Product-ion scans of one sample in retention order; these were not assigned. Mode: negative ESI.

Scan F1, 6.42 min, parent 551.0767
98.9508 = 100; 153.0708 = 100; 335.0656 = 100; 87.0118 = 50; 132.0217 = 50; 167.0453 = 50; 168.0257 = 50; 241.0117 = 50; 415.6713 = 50; 417.9981 = 50; 444.1971 = 50; 521.2382 = 50; 73.0251 = 43; 345.9437 = 43; 348.1349 = 43; 352.1582 = 43; 359.1361 = 43; 361.1523 = 43; 372.2174 = 43; 375.1268 = 43; 381.1305 = 43; 389.1448 = 43; 389.7910 = 43; 396.0167 = 43; 406.6526 = 43; 407.0523 = 43; 422.1832 = 43; 424.0853 = 43

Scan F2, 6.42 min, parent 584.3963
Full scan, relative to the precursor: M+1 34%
132.0282 = 100; 88.0452 = 5; 115.0005 = 3; 193.0290 = 3; 242.0141 = 3; 258.0310 = 3; 437.1407 = 3; 540.1894 = 3; 566.2503 = 3; 205.0603 = 2; 208.0251 = 2; 213.1026 = 2; 218.0069 = 2; 227.1156 = 2; 241.0095 = 2; 244.1262 = 2; 396.2404 = 2; 422.1804 = 2; 426.1367 = 2; 444.1763 = 2; 451.0980 = 2; 455.2534 = 2; 456.0693 = 2; 464.1115 = 2; 468.1711 = 2; 469.0472 = 2; 491.1854 = 2; 495.3208 = 2

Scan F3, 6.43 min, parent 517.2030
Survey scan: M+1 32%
61.9880 = 100; 161.0428 = 67; 454.3091 = 67; 59.0161 = 33; 85.0294 = 33; 113.0303 = 33; 132.0297 = 33; 155.0365 = 33; 235.0730 = 33; 337.1136 = 33; 359.0374 = 33; 381.1358 = 33; 384.0880 = 33; 384.2478 = 33; 407.0833 = 33; 481.1367 = 33; 499.1279 = 33; 75.0139 = 29; 87.0065 = 29; 89.0276 = 29; 97.0642 = 29; 112.0731 = 29; 115.0020 = 29; 378.9824 = 29; 379.1329 = 29; 386.0073 = 29; 390.0350 = 29; 391.0959 = 29

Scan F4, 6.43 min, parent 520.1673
220.0282 = 100; 152.9960 = 50; 517.1745 = 50; 61.9891 = 25; 171.0099 = 25; 279.1133 = 25; 327.1284 = 25; 344.0824 = 25; 400.1465 = 25; 454.3001 = 25; 481.1028 = 25; 484.3324 = 25; 502.1622 = 25; 179.0410 = 21; 181.0681 = 21; 367.0541 = 21; 378.1239 = 21; 379.9351 = 21; 382.1570 = 21; 387.0323 = 21; 387.1567 = 21; 391.0848 = 21; 393.2415 = 21; 394.1366 = 21; 397.1051 = 21; 401.2098 = 21; 407.6988 = 21; 413.2136 = 21

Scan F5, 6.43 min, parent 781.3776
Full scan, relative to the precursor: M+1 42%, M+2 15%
605.2317 = 100; 594.2465 = 75; 248.0766 = 50; 417.1451 = 50; 132.0281 = 25; 721.1834 = 25; 147.0288 = 21; 174.0741 = 21; 201.0293 = 21; 216.0524 = 21; 249.0759 = 21; 250.0438 = 21; 265.1403 = 21; 266.1114 = 21; 285.0659 = 21; 326.1912 = 21; 337.0466 = 21; 344.0719 = 21; 346.8589 = 21; 371.1200 = 21; 378.1020 = 21; 395.0439 = 21; 396.2710 = 21; 409.0193 = 21; 561.2384 = 21; 587.2411 = 21; 592.9659 = 21; 602.7451 = 21

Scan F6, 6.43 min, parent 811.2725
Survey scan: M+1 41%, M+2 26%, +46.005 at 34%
781.3562 = 100; 132.0329 = 50; 793.3238 = 50; 808.7079 = 50; 339.9967 = 43; 389.0808 = 43; 396.8083 = 43; 482.2131 = 43; 494.0922 = 43; 503.9525 = 43; 509.9898 = 43; 543.1720 = 43; 554.0703 = 43; 572.0366 = 43; 580.3991 = 43; 591.2083 = 43; 596.3895 = 43; 644.4580 = 43; 647.1793 = 43; 653.2317 = 43; 673.2449 = 43; 680.0881 = 43; 682.0649 = 43; 693.2863 = 43; 694.0413 = 43; 730.9568 = 43; 731.1885 = 43; 735.2411 = 43

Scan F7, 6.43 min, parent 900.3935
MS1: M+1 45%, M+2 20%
811.2396 = 100; 820.2905 = 33; 840.0618 = 33; 840.9744 = 33; 160.0635 = 29; 273.0193 = 29; 306.0820 = 29; 401.2267 = 29; 427.2774 = 29; 439.2114 = 29; 448.1091 = 29; 462.2512 = 29; 465.3685 = 29; 491.9766 = 29; 512.0928 = 29; 544.1288 = 29; 574.7623 = 29; 598.9937 = 29; 623.0412 = 29; 628.2717 = 29; 656.1298 = 29; 669.2435 = 29; 695.2339 = 29; 712.9760 = 29; 713.2650 = 29; 751.1668 = 29; 754.2898 = 29; 766.0569 = 29

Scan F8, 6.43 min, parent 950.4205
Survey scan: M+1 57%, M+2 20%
900.3537 = 100; 772.3279 = 67; 900.4886 = 67; 716.3120 = 33; 89.0290 = 29; 103.0091 = 29; 178.0251 = 29; 201.0352 = 29; 278.0274 = 29; 287.0410 = 29; 362.1061 = 29; 407.1315 = 29; 441.9428 = 29; 442.1024 = 29; 477.1930 = 29; 514.0951 = 29; 561.0154 = 29; 561.2351 = 29; 576.2153 = 29; 587.1866 = 29; 706.9474 = 29; 732.1541 = 29; 756.1396 = 29; 762.5641 = 29; 775.7020 = 29; 798.4579 = 29; 812.1644 = 29; 820.3348 = 29

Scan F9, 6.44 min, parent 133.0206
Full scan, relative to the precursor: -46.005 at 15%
41.0049 = 100; 43.0205 = 100; 59.0182 = 100; 71.0132 = 100; 72.0174 = 100; 72.9950 = 50; 74.9761 = 43; 77.0491 = 43; 88.0438 = 43; 89.0435 = 43; 90.9714 = 43; 115.0049 = 43

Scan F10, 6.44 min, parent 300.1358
124.0074 = 100; 72.9938 = 8; 79.9576 = 8; 113.0242 = 8; 130.0542 = 8; 61.9913 = 4; 78.9543 = 4; 80.9623 = 4; 87.0576 = 4; 96.9576 = 4; 144.0838 = 4; 152.9976 = 4; 166.0224 = 4; 171.0061 = 4; 182.0508 = 4; 207.9986 = 4; 224.0444 = 4; 69.0399 = 4; 71.0214 = 4; 72.0078 = 4; 83.0134 = 4; 86.0457 = 4; 94.0054 = 4; 96.0451 = 4; 98.0247 = 4; 100.0019 = 4; 101.0205 = 4; 108.0265 = 4

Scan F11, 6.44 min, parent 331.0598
78.9580 = 100; 171.0080 = 93; 152.9959 = 39; 331.0594 = 39; 154.0145 = 26; 213.0142 = 26; 226.9990 = 26; 238.9933 = 26; 57.9767 = 13; 61.9879 = 13; 96.9645 = 13; 112.9824 = 13; 123.0156 = 13; 124.0074 = 13; 132.0313 = 13; 138.9915 = 13; 141.0151 = 13; 157.0041 = 13; 167.0379 = 13; 172.0810 = 13; 213.1209 = 13; 248.0101 = 13; 270.9935 = 13; 71.0132 = 11; 74.0034 = 11; 80.9661 = 11; 81.9554 = 11; 84.0512 = 11

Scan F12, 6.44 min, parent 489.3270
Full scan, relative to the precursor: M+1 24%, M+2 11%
61.9902 = 100; 124.0058 = 100; 426.2960 = 100; 448.1238 = 67; 128.0348 = 33; 132.0313 = 33; 146.0455 = 33; 147.0322 = 33; 166.0133 = 33; 196.0198 = 33; 324.9917 = 33; 357.1704 = 33; 397.2394 = 33; 429.0277 = 33; 45.9959 = 29; 47.0570 = 29; 88.0412 = 29; 97.0282 = 29; 119.0072 = 29; 122.9782 = 29; 138.0273 = 29; 339.1912 = 29; 346.9426 = 29; 351.2855 = 29; 354.1703 = 29; 356.2202 = 29; 358.0846 = 29; 367.1105 = 29

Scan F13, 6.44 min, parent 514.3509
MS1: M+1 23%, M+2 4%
61.9879 = 100; 452.3401 = 2

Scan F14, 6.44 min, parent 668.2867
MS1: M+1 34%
396.1142 = 100; 175.0228 = 67; 447.1783 = 67; 100.0398 = 33; 298.1558 = 33; 403.9899 = 33; 483.3399 = 33; 546.2943 = 33; 102.0542 = 29; 119.0348 = 29; 178.9770 = 29; 200.0520 = 29; 211.0825 = 29; 262.1010 = 29; 265.0921 = 29; 271.1323 = 29; 274.0790 = 29; 499.1623 = 29; 499.9915 = 29; 502.1620 = 29; 504.0533 = 29; 506.2074 = 29; 508.2234 = 29; 521.0582 = 29; 524.7666 = 29; 535.0179 = 29; 535.9902 = 29; 538.0093 = 29

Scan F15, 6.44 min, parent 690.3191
216.0482 = 100; 668.2403 = 100; 61.9879 = 50; 113.0242 = 50; 462.1695 = 25; 558.1530 = 25; 672.2787 = 25; 72.9902 = 21; 141.0201 = 21; 154.0546 = 21; 171.0594 = 21; 172.0497 = 21; 175.0246 = 21; 194.0337 = 21; 200.8857 = 21; 221.1239 = 21; 230.8944 = 21; 237.1069 = 21; 257.0430 = 21; 257.9947 = 21; 447.1813 = 21; 461.9429 = 21; 490.0302 = 21; 532.0186 = 21; 535.1772 = 21; 565.2404 = 21; 566.3468 = 21; 567.1732 = 21

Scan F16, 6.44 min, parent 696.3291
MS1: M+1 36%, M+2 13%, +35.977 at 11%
475.1934 = 100; 254.1246 = 40; 690.3142 = 40; 61.9935 = 20; 114.0154 = 20; 652.2405 = 20; 679.2672 = 20; 690.1960 = 20; 113.0242 = 17; 135.9712 = 17; 171.0318 = 17; 189.0451 = 17; 192.0538 = 17; 224.0171 = 17; 250.9712 = 17; 262.0941 = 17; 288.0465 = 17; 294.1220 = 17; 302.0851 = 17; 303.0971 = 17; 316.1427 = 17; 320.1558 = 17; 325.1361 = 17; 326.1555 = 17; 336.1054 = 17; 342.9935 = 17; 363.9991 = 17; 462.1513 = 17

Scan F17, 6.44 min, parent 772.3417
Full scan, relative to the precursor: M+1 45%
443.1725 = 100; 696.3383 = 100; 709.4902 = 100; 113.0198 = 50; 475.2026 = 50; 61.9868 = 43; 100.9541 = 43; 116.0683 = 43; 138.0140 = 43; 142.0550 = 43; 146.1763 = 43; 215.0764 = 43; 226.9037 = 43; 237.7674 = 43; 237.8692 = 43; 286.0775 = 43; 288.1133 = 43; 297.1133 = 43; 311.1775 = 43; 322.0142 = 43; 331.0031 = 43; 357.0987 = 43; 576.1679 = 43; 586.1959 = 43; 615.2781 = 43; 633.3221 = 43; 641.1727 = 43; 652.2764 = 43

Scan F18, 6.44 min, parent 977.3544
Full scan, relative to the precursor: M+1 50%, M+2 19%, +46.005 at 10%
709.4678 = 100; 772.2886 = 100; 917.1078 = 50; 917.2610 = 50; 918.0400 = 50; 142.0516 = 43; 206.1099 = 43; 263.0619 = 43; 386.1783 = 43; 435.0332 = 43; 466.1144 = 43; 478.2064 = 43; 564.2618 = 43; 565.2170 = 43; 594.2051 = 43; 622.1047 = 43; 639.1922 = 43; 644.2259 = 43; 662.1403 = 43; 671.2770 = 43; 685.7250 = 43; 714.2145 = 43; 715.2026 = 43; 749.1996 = 43; 750.9316 = 43; 769.2376 = 43; 791.3496 = 43; 843.4169 = 43

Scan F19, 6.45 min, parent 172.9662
136.9381 = 100; 154.9507 = 28; 78.9617 = 18; 76.9727 = 9; 81.0331 = 8; 82.0292 = 8; 83.0263 = 8; 95.0561 = 8; 95.9432 = 8

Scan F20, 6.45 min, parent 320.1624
61.9879 = 100; 257.1444 = 5; 146.0506 = 4; 45.9930 = 2; 87.0065 = 2; 102.0571 = 2; 115.0034 = 2; 194.0024 = 2; 127.0286 = 1; 128.0348 = 1; 130.0959 = 1; 132.0264 = 1; 154.0197 = 1; 156.0248 = 1; 195.1491 = 1; 246.0532 = 1; 62.9944 = 1; 66.9518 = 1; 69.0352 = 1; 75.0065 = 1; 80.9686 = 1; 83.0506 = 1; 85.0294 = 1; 86.0236 = 1; 88.9706 = 1; 94.0285 = 1; 98.0233 = 1; 100.0398 = 1

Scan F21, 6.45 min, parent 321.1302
200.0481 = 100; 61.9879 = 73; 166.0658 = 11; 59.0150 = 8; 98.0038 = 8; 139.0279 = 8; 156.0670 = 8; 258.1414 = 8; 62.9821 = 4; 70.0313 = 4; 72.0102 = 4; 78.9593 = 4; 83.0519 = 4; 87.0131 = 4; 101.0262 = 4; 103.0390 = 4; 111.0015 = 4; 113.0257 = 4; 115.0019 = 4; 119.0333 = 4; 120.0535 = 4; 122.0729 = 4; 125.9996 = 4; 127.0270 = 4; 129.0449 = 4; 146.0438 = 4; 147.0305 = 4; 154.0581 = 4

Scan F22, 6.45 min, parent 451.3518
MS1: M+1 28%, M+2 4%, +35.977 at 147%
61.9913 = 100; 80.9130 = 100; 89.0236 = 100; 94.9794 = 100; 116.0244 = 100; 123.9761 = 100; 126.0028 = 100; 144.0636 = 100; 181.0680 = 100; 193.0386 = 100; 216.0358 = 100; 225.1628 = 100; 234.0506 = 100; 242.0576 = 100; 321.0793 = 100; 433.3261 = 100; 83.0480 = 86; 129.0577 = 86; 131.0368 = 86; 139.0495 = 86; 286.0656 = 86; 291.1027 = 86; 316.1852 = 86; 319.0855 = 86; 320.1935 = 86; 327.1715 = 86; 331.1489 = 86; 333.1337 = 86

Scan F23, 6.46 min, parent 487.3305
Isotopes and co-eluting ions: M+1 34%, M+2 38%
116.9329 = 100; 451.3365 = 100; 240.1352 = 67; 355.1813 = 67; 367.2667 = 67; 61.9846 = 33; 87.0105 = 33; 132.0345 = 33; 133.0100 = 33; 258.1075 = 33; 307.0070 = 33; 337.1110 = 33; 338.1232 = 33; 345.0683 = 33; 367.1643 = 33; 434.1455 = 33; 452.1668 = 33; 470.2254 = 33; 63.9910 = 29; 73.0262 = 29; 89.0236 = 29; 101.0191 = 29; 111.0208 = 29; 113.0227 = 29; 128.0348 = 29; 168.0092 = 29; 170.0500 = 29; 172.0810 = 29

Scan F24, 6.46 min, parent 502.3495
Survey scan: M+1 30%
61.9868 = 100; 132.0313 = 19; 59.0117 = 6; 190.0396 = 6; 193.0991 = 6; 243.1323 = 6; 258.1256 = 6; 312.0905 = 6; 364.1090 = 6; 382.1157 = 6; 397.1189 = 6; 484.2425 = 6; 499.3287 = 6; 73.0286 = 6; 88.0438 = 6; 101.0233 = 6; 103.0005 = 6; 122.9829 = 6; 170.0482 = 6; 175.0228 = 6; 177.0271 = 6; 179.0578 = 6; 180.0257 = 6; 361.0959 = 6; 372.2171 = 6; 375.1401 = 6; 377.1788 = 6; 386.2060 = 6

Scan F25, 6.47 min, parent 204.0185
42.0035 = 100; 59.0182 = 100; 60.0189 = 100; 80.9648 = 100; 58.0313 = 86; 61.9979 = 86; 70.0642 = 86; 71.0522 = 86; 73.0310 = 86; 74.0275 = 86; 96.0437 = 86; 99.0094 = 86; 100.0454 = 86; 117.0104 = 86

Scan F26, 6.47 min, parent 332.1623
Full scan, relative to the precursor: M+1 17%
87.0104 = 100; 98.0594 = 21; 96.9604 = 11; 126.0564 = 11; 166.0621 = 8; 170.0444 = 8; 200.0560 = 8; 72.0078 = 6; 108.0323 = 6; 156.0546 = 6; 57.9778 = 3; 61.9879 = 3; 71.0475 = 3; 74.9919 = 3; 78.9542 = 3; 86.0209 = 3; 112.0120 = 3; 168.0474 = 3; 181.0263 = 3; 242.1625 = 3; 258.0781 = 3; 56.0509 = 2; 59.0128 = 2; 66.0111 = 2; 74.0251 = 2; 79.9589 = 2; 183.0190 = 2; 188.0050 = 2

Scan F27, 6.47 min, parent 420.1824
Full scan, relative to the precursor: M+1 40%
61.9912 = 100; 87.0065 = 100; 166.0621 = 100; 192.0635 = 100; 315.1190 = 100; 357.2048 = 100; 384.2089 = 100; 59.0171 = 50; 100.0412 = 50; 104.0414 = 50; 111.0163 = 50; 140.0621 = 50; 150.0517 = 50; 170.0518 = 50; 214.0388 = 50; 243.0227 = 50; 270.0480 = 50; 339.1937 = 50; 342.0310 = 50; 359.0478 = 50; 74.0239 = 43; 74.9919 = 43; 79.9576 = 43; 96.0451 = 43; 105.0212 = 43; 240.1286 = 43; 243.1651 = 43; 244.1237 = 43

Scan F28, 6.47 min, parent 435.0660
254.9742 = 100; 175.0227 = 67; 193.0365 = 67; 355.0831 = 67; 372.2278 = 67; 119.0363 = 33; 120.0119 = 33; 167.0524 = 33; 216.0812 = 33; 231.0033 = 33; 235.0491 = 33; 273.1468 = 33; 337.0747 = 33; 357.1942 = 33; 61.9879 = 29; 85.0319 = 29; 87.0576 = 29; 96.9631 = 29; 98.0330 = 29; 107.0588 = 29; 113.0212 = 29; 121.0100 = 29; 132.0312 = 29; 154.0632 = 29; 277.0649 = 29; 283.0714 = 29; 301.2112 = 29; 302.0630 = 29

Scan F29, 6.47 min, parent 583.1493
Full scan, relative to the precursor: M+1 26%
295.0626 = 100; 325.1968 = 100; 372.2007 = 100; 396.1197 = 100; 497.1766 = 100; 539.2158 = 100; 72.9926 = 86; 103.0005 = 86; 119.0363 = 86; 125.0423 = 86; 129.0177 = 86; 131.0883 = 86; 133.0164 = 86; 141.0734 = 86; 144.0281 = 86; 152.9976 = 86; 154.0510 = 86; 175.0301 = 86; 179.1085 = 86; 180.0973 = 86; 197.0579 = 86; 201.0351 = 86; 348.0663 = 86; 362.1085 = 86; 363.0933 = 86; 370.2242 = 86; 384.0987 = 86; 385.0495 = 86

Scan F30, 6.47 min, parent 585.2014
505.2275 = 100; 133.0148 = 67; 132.0345 = 33; 243.0511 = 33; 426.0144 = 33; 496.0993 = 33; 567.2231 = 33; 583.0797 = 33; 100.9513 = 29; 115.0004 = 29; 131.0304 = 29; 144.0804 = 29; 146.0454 = 29; 175.0208 = 29; 182.0128 = 29; 214.0532 = 29; 256.0367 = 29; 284.1316 = 29; 301.0722 = 29; 301.9799 = 29; 311.1749 = 29; 317.0953 = 29; 327.1765 = 29; 328.0285 = 29; 421.0026 = 29; 427.9978 = 29; 436.7758 = 29; 438.1573 = 29

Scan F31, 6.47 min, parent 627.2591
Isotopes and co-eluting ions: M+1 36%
461.1758 = 100; 202.0565 = 67; 449.1654 = 67; 59.0150 = 33; 61.9912 = 33; 87.0052 = 33; 131.0320 = 33; 204.0812 = 33; 207.0591 = 33; 402.9566 = 33; 427.1144 = 33; 479.1901 = 33; 597.1889 = 33; 609.2240 = 33; 615.2116 = 33; 74.0263 = 29; 101.0205 = 29; 108.0221 = 29; 119.0363 = 29; 451.2467 = 29; 469.0314 = 29; 469.2292 = 29; 471.1124 = 29; 481.3089 = 29; 483.2501 = 29; 484.9012 = 29; 485.0250 = 29; 485.1550 = 29

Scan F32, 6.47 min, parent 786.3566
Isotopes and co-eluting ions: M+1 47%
505.2148 = 100; 756.3478 = 67; 286.0488 = 33; 322.1225 = 33; 742.2725 = 33; 755.8261 = 33; 159.0657 = 29; 166.0567 = 29; 170.0463 = 29; 205.0681 = 29; 255.0954 = 29; 307.0636 = 29; 314.3386 = 29; 334.1475 = 29; 337.0231 = 29; 351.0931 = 29; 374.1363 = 29; 387.1426 = 29; 444.0010 = 29; 447.8976 = 29; 448.0969 = 29; 461.1728 = 29; 486.0314 = 29; 510.0148 = 29; 603.2449 = 29; 624.2094 = 29; 628.1197 = 29; 629.1838 = 29

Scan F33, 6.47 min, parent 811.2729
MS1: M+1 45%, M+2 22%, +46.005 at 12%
87.0052 = 100; 751.0969 = 100; 583.2053 = 50; 768.2710 = 50; 786.2538 = 50; 808.6752 = 50; 252.0699 = 43; 262.0917 = 43; 297.1422 = 43; 327.1307 = 43; 337.1624 = 43; 337.9886 = 43; 383.1326 = 43; 412.1512 = 43; 431.0384 = 43; 434.1454 = 43; 450.4977 = 43; 455.1328 = 43; 457.1528 = 43; 469.9936 = 43; 522.1331 = 43; 676.4752 = 43; 684.6506 = 43; 686.2437 = 43; 688.0008 = 43; 691.1597 = 43; 692.0467 = 43; 711.0705 = 43

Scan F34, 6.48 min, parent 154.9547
59.0149 = 100; 76.9738 = 9; 41.0067 = 3; 78.9604 = 3; 68.9955 = 2; 94.9765 = 2; 72.9973 = 1; 75.0065 = 1; 111.0813 = 1; 136.9330 = 1

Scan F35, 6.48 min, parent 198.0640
124.0166 = 100; 59.0171 = 52; 66.0350 = 35; 78.9592 = 35; 68.0277 = 15; 77.9708 = 15; 86.0235 = 15; 94.0707 = 15; 94.9861 = 15; 106.9933 = 15; 111.0251 = 15; 112.0105 = 15; 120.0195 = 15; 155.0205 = 15; 162.8900 = 15; 179.9048 = 15

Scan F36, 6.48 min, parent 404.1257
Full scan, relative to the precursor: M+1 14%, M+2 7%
61.9879 = 100; 96.9617 = 4; 132.0279 = 2; 133.0163 = 2; 181.0659 = 2; 212.0756 = 2; 257.1463 = 2; 341.2022 = 2; 45.9920 = 2; 72.9973 = 2; 86.0209 = 2; 87.0235 = 2; 89.0222 = 2; 110.0632 = 2; 116.8994 = 2; 119.0147 = 2; 120.9574 = 2; 126.0547 = 2; 127.9917 = 2; 140.0137 = 2; 157.0603 = 2; 160.0170 = 2; 179.0614 = 2; 185.0836 = 2; 198.0454 = 2; 200.0439 = 2; 201.0509 = 2; 205.9765 = 2

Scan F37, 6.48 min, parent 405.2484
61.9868 = 100; 324.1862 = 15; 243.0159 = 10; 342.2101 = 10; 62.9888 = 5; 78.9592 = 5; 98.0259 = 5; 115.0033 = 5; 130.0589 = 5; 159.0142 = 5; 225.0086 = 5; 240.9675 = 5; 285.0061 = 5; 323.0359 = 5; 45.9949 = 4; 121.0362 = 4; 123.9790 = 4; 132.0343 = 4; 135.0614 = 4; 136.0054 = 4; 142.0515 = 4; 232.1451 = 4; 234.0331 = 4; 235.2062 = 4; 242.1360 = 4; 243.1342 = 4; 246.9906 = 4; 259.0880 = 4

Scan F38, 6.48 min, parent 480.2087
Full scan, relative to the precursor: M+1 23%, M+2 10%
160.0614 = 100; 87.0090 = 35; 276.1111 = 35; 119.0347 = 26; 122.9765 = 26; 230.0664 = 26; 375.1369 = 26; 68.0509 = 17; 211.1108 = 17; 232.0830 = 17; 254.0974 = 17; 255.0997 = 17; 392.2077 = 17; 395.1885 = 17; 61.9868 = 9; 74.0275 = 9; 100.0355 = 9; 104.0370 = 9; 110.0204 = 9; 112.0402 = 9; 118.0585 = 9; 128.0394 = 9; 130.0460 = 9; 132.0327 = 9; 136.0399 = 9; 142.0431 = 9; 154.0526 = 9; 156.0352 = 9

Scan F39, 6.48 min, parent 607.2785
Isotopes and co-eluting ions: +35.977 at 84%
190.0742 = 100; 122.9796 = 50; 124.0088 = 50; 154.9942 = 50; 160.0561 = 50; 227.0622 = 50; 243.0992 = 50; 253.0479 = 50; 265.1421 = 50; 400.1515 = 50; 517.1513 = 50; 563.2235 = 50; 104.0341 = 43; 236.0670 = 43; 237.0288 = 43; 391.9962 = 43; 404.9023 = 43; 436.1913 = 43; 451.1837 = 43; 452.2231 = 43; 465.1859 = 43; 470.1181 = 43; 475.2204 = 43; 480.0515 = 43; 480.1562 = 43; 482.1506 = 43; 487.0756 = 43; 492.1660 = 43

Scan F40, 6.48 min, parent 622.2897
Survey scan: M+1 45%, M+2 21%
232.0915 = 100; 87.0077 = 10; 604.2873 = 10; 61.9934 = 5; 114.0258 = 5; 188.0723 = 5; 214.0901 = 5; 239.0560 = 5; 258.1140 = 5; 348.0109 = 5; 534.2277 = 5; 586.1917 = 5; 607.2238 = 5; 235.1028 = 4; 367.9614 = 4; 419.9850 = 4; 420.2183 = 4; 437.1515 = 4; 437.9746 = 4; 445.2334 = 4; 446.9905 = 4; 448.1263 = 4; 457.9760 = 4; 461.1574 = 4; 464.1014 = 4; 471.9664 = 4; 476.1307 = 4; 482.1753 = 4

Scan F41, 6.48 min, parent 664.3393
321.1267 = 100; 322.1298 = 99; 232.0979 = 31; 100.0411 = 15; 170.0663 = 15; 355.0458 = 15; 563.1701 = 15; 604.1180 = 15; 646.2170 = 15; 156.0299 = 13; 161.0426 = 13; 180.0330 = 13; 184.0622 = 13; 194.0041 = 13; 242.1098 = 13; 245.1081 = 13; 284.0816 = 13; 454.1047 = 13; 514.0082 = 13; 518.2640 = 13; 519.6758 = 13; 526.1898 = 13; 531.1982 = 13; 532.2514 = 13; 544.0165 = 13; 544.2328 = 13; 545.1610 = 13; 549.2010 = 13

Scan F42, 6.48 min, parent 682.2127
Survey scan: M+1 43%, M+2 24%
664.2929 = 100; 257.0787 = 33; 322.1222 = 33; 343.1258 = 33; 664.1697 = 33; 61.9868 = 29; 185.0855 = 29; 193.0344 = 29; 203.0204 = 29; 271.0510 = 29; 276.1205 = 29; 301.1621 = 29; 305.1161 = 29; 309.1699 = 29; 320.1328 = 29; 508.0929 = 29; 512.0253 = 29; 512.1588 = 29; 513.9891 = 29; 518.1457 = 29; 524.1126 = 29; 530.1623 = 29; 531.3278 = 29; 532.0115 = 29; 536.1295 = 29; 537.5035 = 29; 541.2470 = 29; 544.0165 = 29

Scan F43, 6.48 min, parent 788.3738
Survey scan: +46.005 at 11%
682.1849 = 100; 215.0638 = 50; 259.0767 = 50; 483.3177 = 50; 610.2125 = 50; 682.3648 = 50; 61.9890 = 43; 186.0772 = 43; 197.0597 = 43; 201.0807 = 43; 203.0164 = 43; 218.0126 = 43; 229.0231 = 43; 230.1048 = 43; 232.1301 = 43; 264.0746 = 43; 266.1568 = 43; 311.1697 = 43; 321.1343 = 43; 339.1908 = 43; 367.6973 = 43; 440.1241 = 43; 448.1143 = 43; 450.2141 = 43; 565.0593 = 43; 597.5079 = 43; 611.2126 = 43; 618.0797 = 43

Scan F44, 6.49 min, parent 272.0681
78.9604 = 100; 200.0478 = 100; 113.0166 = 50; 126.0263 = 50; 136.0038 = 50; 154.0265 = 50; 156.0510 = 50; 166.0493 = 50; 212.0715 = 50; 59.9666 = 43; 71.0569 = 43; 83.0518 = 43; 96.9686 = 43; 111.0058 = 43; 133.0244 = 43; 138.0238 = 43; 152.0360 = 43; 152.9922 = 43; 167.9963 = 43; 182.0866 = 43; 188.0126 = 43; 189.9735 = 43; 192.1062 = 43; 211.1190 = 43; 213.0550 = 43

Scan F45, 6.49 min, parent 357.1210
129.0176 = 100; 59.0171 = 67; 83.0518 = 67; 154.0631 = 67; 267.0034 = 67; 61.9901 = 33; 75.0113 = 33; 89.0249 = 33; 101.0260 = 33; 112.0432 = 33; 113.0271 = 33; 127.0364 = 33; 156.0580 = 33; 159.0354 = 33; 193.0149 = 33; 195.0566 = 33; 200.0419 = 33; 221.0672 = 33; 225.1794 = 33; 229.1167 = 33; 243.1780 = 33; 339.2038 = 33; 224.9875 = 29; 227.0178 = 29; 233.0924 = 29; 241.1530 = 29; 251.0377 = 29; 251.9782 = 29

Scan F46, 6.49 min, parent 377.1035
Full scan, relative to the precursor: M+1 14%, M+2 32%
61.9890 = 100; 72.9925 = 33; 85.0254 = 33; 158.9929 = 33; 178.0492 = 33; 211.0393 = 33; 214.0325 = 33; 221.0609 = 33; 357.2072 = 33; 60.9983 = 29; 71.0190 = 29; 75.0101 = 29; 78.9204 = 29; 81.0330 = 29; 84.0060 = 29; 89.0222 = 29; 106.0389 = 29; 112.0238 = 29; 115.0455 = 29; 118.9964 = 29; 120.9883 = 29; 125.0281 = 29; 130.0893 = 29; 133.0325 = 29; 140.0137 = 29; 143.0414 = 29; 144.0668 = 29; 150.0137 = 29

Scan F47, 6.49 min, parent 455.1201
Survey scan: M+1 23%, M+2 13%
96.9672 = 100; 213.0181 = 25; 78.9592 = 19; 199.0057 = 19; 241.0744 = 19; 255.0840 = 19; 448.1203 = 19; 124.0072 = 13; 166.0204 = 13; 101.0204 = 6; 115.0063 = 6; 133.0212 = 6; 138.9797 = 6; 208.0267 = 6; 240.1284 = 6; 250.0256 = 6; 268.0539 = 6; 286.0581 = 6; 303.0698 = 6; 322.1298 = 6; 411.2328 = 6; 305.1112 = 5; 312.0528 = 5; 313.1063 = 5; 319.0123 = 5; 325.0267 = 5; 339.0743 = 5; 340.2580 = 5

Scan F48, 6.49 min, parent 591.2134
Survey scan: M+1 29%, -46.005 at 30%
135.0288 = 100; 61.9879 = 20; 96.9700 = 10; 133.0131 = 10; 139.0046 = 10; 455.0875 = 10; 455.2254 = 10; 553.3155 = 10; 78.9592 = 9; 95.0244 = 9; 113.0570 = 9; 115.0078 = 9; 122.9703 = 9; 124.0072 = 9; 126.9034 = 9; 128.0314 = 9; 166.0403 = 9; 167.0341 = 9; 170.0480 = 9; 207.0711 = 9; 221.0233 = 9; 333.1590 = 9; 338.1072 = 9; 353.0230 = 9; 357.0345 = 9; 370.0887 = 9; 411.1046 = 9; 414.0132 = 9

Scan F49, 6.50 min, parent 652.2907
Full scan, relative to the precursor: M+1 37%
627.2144 = 100; 315.1287 = 50; 389.1468 = 50; 461.1725 = 50; 479.1990 = 50; 506.1846 = 50; 589.3432 = 50; 61.9856 = 43; 87.0117 = 43; 96.9630 = 43; 127.0316 = 43; 129.0160 = 43; 130.0492 = 43; 132.0343 = 43; 157.0479 = 43; 204.0850 = 43; 211.0557 = 43; 282.0270 = 43; 282.1545 = 43; 288.0080 = 43; 295.0695 = 43; 314.0370 = 43; 324.0622 = 43; 331.1408 = 43; 334.1575 = 43; 345.0392 = 43; 464.1862 = 43; 469.9445 = 43

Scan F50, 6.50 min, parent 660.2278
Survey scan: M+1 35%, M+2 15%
580.2255 = 100; 652.2505 = 45; 203.0204 = 16; 562.2401 = 16; 394.1137 = 8; 531.2047 = 8; 597.3876 = 8; 598.2020 = 8; 616.2433 = 8; 61.9890 = 7; 79.9563 = 7; 96.9658 = 7; 167.9981 = 7; 178.0211 = 7; 202.8882 = 7; 207.0448 = 7; 211.0863 = 7; 220.0529 = 7; 256.1242 = 7; 301.0670 = 7; 322.1298 = 7; 338.1176 = 7; 347.7567 = 7; 371.0192 = 7; 406.1191 = 7; 419.9879 = 7; 442.1401 = 7; 460.2253 = 7

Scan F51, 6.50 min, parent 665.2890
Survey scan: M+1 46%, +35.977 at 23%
321.1343 = 100; 275.1266 = 40; 322.1247 = 27; 323.1294 = 27; 580.2255 = 27; 154.0509 = 13; 239.0690 = 13; 287.1334 = 13; 597.3430 = 13; 660.1630 = 13; 59.0149 = 11; 80.0531 = 11; 85.0318 = 11; 112.0402 = 11; 129.0240 = 11; 146.0402 = 11; 150.0464 = 11; 182.0373 = 11; 183.0303 = 11; 403.9753 = 11; 456.1374 = 11; 474.2100 = 11; 493.2109 = 11; 508.9930 = 11; 511.0971 = 11; 523.1061 = 11; 545.0659 = 11; 545.1708 = 11

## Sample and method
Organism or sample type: Haliotis discus hannai
Acquired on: ABI Sciex 5600 TripleTOF
Study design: Juvenile Pacific abalone were acclimated at 10 °C or 30 °C for 62 days, then exposed to acute 31 °C heat stress. Hepatopancreas metabolomes were compared before and after heat exposure to study metabolic adaptation to heat.
Run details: method: negative ion mode, HILIC; acclimation: 30 °C for 62 days; material: hepatopancreas; treatment: 31 °C acute heat for 3 hours; chromatography: HILIC; Acquity UPLC BEH Amide (100 x 2.1mm, 1.7µm)
Project: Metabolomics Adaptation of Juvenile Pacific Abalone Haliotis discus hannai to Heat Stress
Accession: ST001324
